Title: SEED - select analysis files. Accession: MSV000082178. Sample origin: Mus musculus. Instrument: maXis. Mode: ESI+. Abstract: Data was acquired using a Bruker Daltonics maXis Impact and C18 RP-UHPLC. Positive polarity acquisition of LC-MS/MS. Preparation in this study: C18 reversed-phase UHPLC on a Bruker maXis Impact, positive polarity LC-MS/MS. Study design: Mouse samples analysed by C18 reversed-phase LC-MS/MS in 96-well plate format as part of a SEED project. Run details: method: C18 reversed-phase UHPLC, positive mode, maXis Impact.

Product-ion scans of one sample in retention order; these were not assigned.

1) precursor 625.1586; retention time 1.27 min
622.0291 (100), 623.0323 (23), 540.0064 (11), 419.1164 (4), 558.0154 (4), 477.9892 (4), 625.1593 (4), 475.9945 (3), 393.9703 (2), 541.0094 (2), 455.9884 (2), 415.9739 (2), 413.9782 (2), 331.9544 (1)

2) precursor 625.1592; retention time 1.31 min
622.0285 (100), 623.0318 (23), 540.0068 (11), 477.9885 (5), 419.1163 (4), 558.0156 (4), 625.1593 (4), 475.9944 (3), 455.9863 (2), 393.9698 (2), 541.0067 (2), 413.9786 (1), 415.9722 (1), 331.9534 (1), 437.1291 (1)

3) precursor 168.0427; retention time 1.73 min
84.9602 (100), 102.9698 (31), 133.0763 (11), 152.9496 (6), 134.9391 (6), 116.9318 (5), 108.0685 (4), 109.0745 (4)

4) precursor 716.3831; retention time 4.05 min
201.1244 (100), 229.1187 (65), 472.2058 (56), 244.0934 (50), 358.1622 (48), 585.2902 (46), 200.1417 (30), 228.1351 (24), 86.0966 (24), 357.1779 (23), 473.1983 (19), 385.1718 (19), 226.0837 (18), 586.2900 (18), 359.1650 (17), 427.1853 (15), 245.1847 (13), 455.1827 (13), 216.1001 (13), 407.2314 (12), 359.2275 (11), 498.2554 (10), 202.1243 (10), 215.1370 (9), 488.2720 (9), 340.1579 (9), 540.2707 (9), 183.1126 (9)

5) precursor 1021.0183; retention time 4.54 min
916.4545 (100), 917.4612 (60), 566.2640 (47), 351.2020 (29), 1011.4867 (26), 447.2060 (17), 233.1295 (17), 306.1465 (16), 918.4605 (16), 159.0925 (13), 567.2613 (12), 261.1219 (11), 912.4208 (10), 289.1189 (10), 913.4261 (10), 916.3525 (9), 1012.4850 (9), 352.2021 (8), 464.2835 (7), 799.3307 (7), 528.2227 (7), 611.3220 (7), 262.1300 (6), 419.2116 (6), 700.2711 (6), 1013.5002 (6), 884.4385 (6), 323.2107 (6)

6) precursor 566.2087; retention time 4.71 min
445.2280 (100), 543.1932 (63), 525.1815 (36), 427.2141 (24), 463.2389 (22), 544.1997 (21), 446.2278 (18), 526.1846 (15), 561.2049 (9), 563.3602 (9), 545.1932 (8), 564.3611 (7), 409.2057 (7), 527.2952 (7), 562.2106 (6), 564.3159 (6), 429.2258 (6), 120.0791 (5), 86.0965 (5), 177.0557 (5), 428.2150 (4), 507.1742 (4), 461.2035 (4), 527.1901 (4), 563.3138 (4)

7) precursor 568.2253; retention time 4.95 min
527.2000 (100), 545.2102 (54), 447.2435 (46), 411.2221 (45), 429.2320 (44), 528.2023 (31), 509.1898 (24), 465.2511 (18), 546.2136 (15), 430.2376 (13), 448.2458 (13), 412.2250 (11), 393.2106 (10), 491.1766 (10), 529.2017 (9), 355.2643 (8), 510.1920 (7), 547.2115 (6), 466.2562 (6), 394.2144 (4), 492.1798 (4), 356.2662 (3), 449.2470 (2), 413.2290 (2), 511.1888 (2), 565.3646 (2), 431.2380 (2), 545.1335 (1)

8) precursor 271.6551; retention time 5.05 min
269.0813 (100), 226.0616 (47), 213.0925 (42), 270.0861 (37), 254.0583 (29), 253.0500 (29), 237.0538 (27), 197.0582 (23), 198.0700 (15), 224.1255 (15), 255.0596 (11), 214.0968 (10), 95.0848 (10), 118.0417 (10), 137.0243 (8), 170.0741 (7), 159.1188 (6), 197.1101 (6), 161.1352 (6), 91.0545 (6), 225.0553 (6), 93.0691 (5), 238.0588 (5), 215.1171 (5), 227.0667 (5), 145.1003 (5), 136.0153 (5), 156.0604 (5)

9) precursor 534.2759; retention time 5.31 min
465.2531 (100), 483.2647 (39), 447.2423 (36), 466.2587 (29), 481.2511 (28), 511.2558 (23), 448.2464 (19), 531.3666 (17), 463.2440 (12), 429.2302 (12), 484.2700 (11), 512.2647 (10), 467.2681 (9), 532.3342 (7), 147.1242 (5), 464.2467 (5), 494.2621 (5), 493.2444 (4), 531.3212 (4), 532.3743 (4), 485.2663 (4), 495.3049 (4), 142.9375 (4), 355.2654 (4)

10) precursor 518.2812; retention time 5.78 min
449.2578 (100), 467.2692 (91), 431.2471 (88), 413.2357 (48), 465.2527 (42), 468.2736 (37), 450.2619 (35), 495.2646 (26), 432.2542 (22), 466.2575 (17), 447.2445 (11), 414.2433 (8), 451.2679 (8), 469.2700 (7), 496.2685 (7), 395.2238 (6), 448.2420 (5), 485.2738 (4), 515.3224 (4), 433.2531 (4), 449.3134 (4), 429.2351 (4), 486.2821 (3), 432.2104 (3), 515.3929 (3), 496.2317 (3), 415.2474 (3), 135.1187 (3)

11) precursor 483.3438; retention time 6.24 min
483.3450 (100), 437.2666 (13), 161.1341 (7), 173.1369 (7), 438.2737 (6), 119.0856 (5), 109.1025 (5), 95.0873 (4)

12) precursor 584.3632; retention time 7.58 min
561.3466 (100), 579.3563 (46), 562.3500 (37), 580.3576 (17), 279.2318 (14), 531.3047 (13), 559.2944 (12), 563.3562 (9), 549.3083 (8), 513.2918 (7), 543.3389 (6), 581.3651 (5), 532.3010 (4), 123.1158 (3), 560.2906 (3), 95.0894 (3), 544.3383 (3), 495.2808 (3), 261.2202 (3), 550.3057 (3), 514.2913 (3), 584.3585 (2)

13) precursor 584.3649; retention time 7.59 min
561.3474 (100), 579.3575 (52), 562.3505 (39), 580.3601 (16), 531.3015 (13), 563.3518 (10), 279.2332 (7), 559.2890 (6), 549.3085 (6), 543.3364 (4), 95.0878 (3), 481.3737 (3), 297.2396 (3), 144.0669 (3), 544.3350 (3), 581.3572 (3)

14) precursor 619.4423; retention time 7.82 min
619.4406 (100), 540.0065 (64), 558.0157 (28), 477.9893 (22), 475.9960 (18), 393.9697 (14), 455.9851 (11), 541.0074 (8), 351.9601 (7), 415.9713 (7), 331.9572 (6), 413.9767 (6), 457.9880 (4), 289.9406 (4), 290.9232 (4), 477.9393 (3), 329.9637 (3), 478.9964 (3), 373.9678 (3), 559.0140 (3), 395.9684 (2), 125.9917 (2), 477.0003 (2), 496.0014 (2), 456.9912 (2), 269.9302 (2), 287.9485 (2), 274.9308 (2)

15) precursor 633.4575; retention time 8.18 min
633.4540 (100), 631.4733 (5), 631.4012 (5)

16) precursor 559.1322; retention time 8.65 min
559.1305 (100), 357.0720 (9), 557.2571 (8), 299.0584 (7), 355.0731 (6), 223.0626 (5), 227.0448 (5), 225.0386 (4)

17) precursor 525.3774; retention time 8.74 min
525.3784 (100), 523.3597 (12), 400.2564 (4)

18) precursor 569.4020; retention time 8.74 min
569.4037 (100), 567.3884 (13), 300.8883 (6), 226.9532 (5)

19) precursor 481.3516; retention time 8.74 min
481.3507 (100), 479.3292 (11), 479.2418 (9), 447.2250 (7), 190.0856 (5)

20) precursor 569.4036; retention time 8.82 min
569.4038 (100), 567.3889 (12), 322.8693 (8), 226.9525 (6), 567.2592 (6)

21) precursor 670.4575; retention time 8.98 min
670.4611 (100), 597.4042 (5)

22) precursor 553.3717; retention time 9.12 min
553.3713 (100), 322.8670 (6), 158.9637 (5), 551.6321 (5), 550.6315 (5)

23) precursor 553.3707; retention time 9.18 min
553.3730 (100), 553.2834 (11), 553.8494 (4)

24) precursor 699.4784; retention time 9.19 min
699.4762 (100), 311.2913 (10)

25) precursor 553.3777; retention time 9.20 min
553.3712 (100), 223.0613 (6), 550.6175 (5), 355.0704 (4)

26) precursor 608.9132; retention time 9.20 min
605.4768 (100), 606.4804 (94), 607.2874 (52), 307.2230 (22), 87.0454 (18), 321.2430 (16), 355.0679 (11), 308.2336 (9), 371.1032 (8), 547.2674 (8), 311.3022 (7), 548.2709 (7), 588.3790 (6), 173.1317 (6), 322.2471 (6)

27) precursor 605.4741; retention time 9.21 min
605.4755 (100), 307.2252 (15), 321.2426 (7), 603.4022 (4), 308.2267 (3), 547.2758 (3), 322.2404 (2), 87.0437 (2)

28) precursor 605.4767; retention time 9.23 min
605.4734 (100), 307.2260 (21), 321.2401 (11), 547.2789 (5), 308.2293 (3), 603.4105 (3), 322.2472 (3)

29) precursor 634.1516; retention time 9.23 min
634.1500 (100), 301.0616 (11), 358.0663 (11), 225.0624 (11), 357.0710 (10), 287.0100 (9), 356.0685 (8), 223.0644 (7), 355.0709 (5), 361.0284 (5), 299.0648 (5), 224.0642 (5), 226.0418 (5), 359.0693 (4), 362.0258 (4), 360.0370 (4), 226.9514 (4), 373.0994 (4), 372.1081 (4)

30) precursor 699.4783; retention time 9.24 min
699.4780 (100), 175.1319 (4)

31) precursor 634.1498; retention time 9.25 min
634.1494 (100), 357.0685 (18), 358.0652 (16), 301.0600 (12), 224.0653 (10), 223.0661 (10), 225.0610 (9), 361.0315 (9), 359.0645 (9), 227.0429 (8), 299.0630 (8), 300.0605 (7), 356.0729 (7), 287.0174 (7), 285.0055 (6), 302.0565 (6), 355.0629 (6), 631.4480 (5), 631.4913 (5)

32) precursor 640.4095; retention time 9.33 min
640.4108 (100), 87.0448 (15), 261.1723 (5)

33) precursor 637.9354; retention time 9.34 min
87.0439 (100), 635.1466 (82), 617.4190 (40), 309.2809 (27), 203.1309 (23), 617.9057 (22), 390.8600 (21)

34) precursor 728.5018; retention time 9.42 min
728.4989 (100), 117.0915 (6), 313.1950 (5), 175.1353 (4), 429.2852 (4)

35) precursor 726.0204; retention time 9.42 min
117.0917 (100), 389.2507 (35)

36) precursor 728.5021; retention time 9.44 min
728.5020 (100), 186.1271 (4), 117.0929 (4)

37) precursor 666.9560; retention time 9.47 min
87.0443 (100), 599.4279 (34), 203.1301 (25), 646.4223 (25), 621.4084 (21)

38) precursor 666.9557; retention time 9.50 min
87.0441 (100), 646.4285 (67), 203.1306 (45), 646.9349 (44)

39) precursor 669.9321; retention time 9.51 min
669.9352 (100), 87.0442 (11), 646.9238 (7), 646.4385 (6), 203.1277 (4)

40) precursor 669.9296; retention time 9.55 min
669.9322 (100), 87.0440 (16), 646.9305 (8), 646.4272 (8), 417.2399 (7), 475.2845 (6)

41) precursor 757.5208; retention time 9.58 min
757.5216 (100), 117.0921 (9), 175.1342 (8), 233.1775 (4)

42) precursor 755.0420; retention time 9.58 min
117.0915 (100), 175.1362 (60)

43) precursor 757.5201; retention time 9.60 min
757.5211 (100), 117.0909 (5), 184.0742 (4), 447.2852 (4), 621.4194 (4)

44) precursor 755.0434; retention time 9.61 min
175.1328 (100), 233.1761 (67), 117.0872 (66), 81.0339 (48)

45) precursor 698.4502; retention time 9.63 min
698.4526 (100), 87.0432 (16), 675.4636 (4), 675.9421 (3)

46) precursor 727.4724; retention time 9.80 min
727.4756 (100), 87.0438 (18), 725.1526 (7), 724.8184 (6), 725.4918 (6), 704.4664 (5), 341.1912 (4), 725.8324 (3), 355.2831 (3), 725.4397 (3)

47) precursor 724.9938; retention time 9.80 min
87.0442 (100), 203.1299 (35), 261.1673 (15), 721.4731 (13), 88.0482 (13)

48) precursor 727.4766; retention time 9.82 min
727.4741 (100), 87.0452 (15), 724.8143 (7), 725.1567 (5), 704.9831 (4), 704.4805 (4), 725.4827 (3), 417.2462 (3), 203.1305 (3), 359.2062 (2), 725.8087 (2), 341.1981 (2), 319.2098 (2)

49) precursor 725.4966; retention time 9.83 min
87.0437 (100), 725.4927 (26), 203.1271 (25), 200.1237 (17), 117.0907 (12), 309.2839 (12), 175.1327 (10)

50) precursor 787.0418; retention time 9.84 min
787.0443 (100), 785.5390 (17), 175.1334 (7), 186.1259 (7), 621.4242 (6), 505.3341 (5), 117.0930 (4), 389.2538 (4), 234.1738 (4)

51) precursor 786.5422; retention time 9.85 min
786.5422 (100), 679.4636 (7), 175.1293 (6), 186.1271 (6), 737.4999 (5), 117.0910 (5), 563.3695 (5), 783.5371 (4), 389.2484 (4), 177.1169 (3)
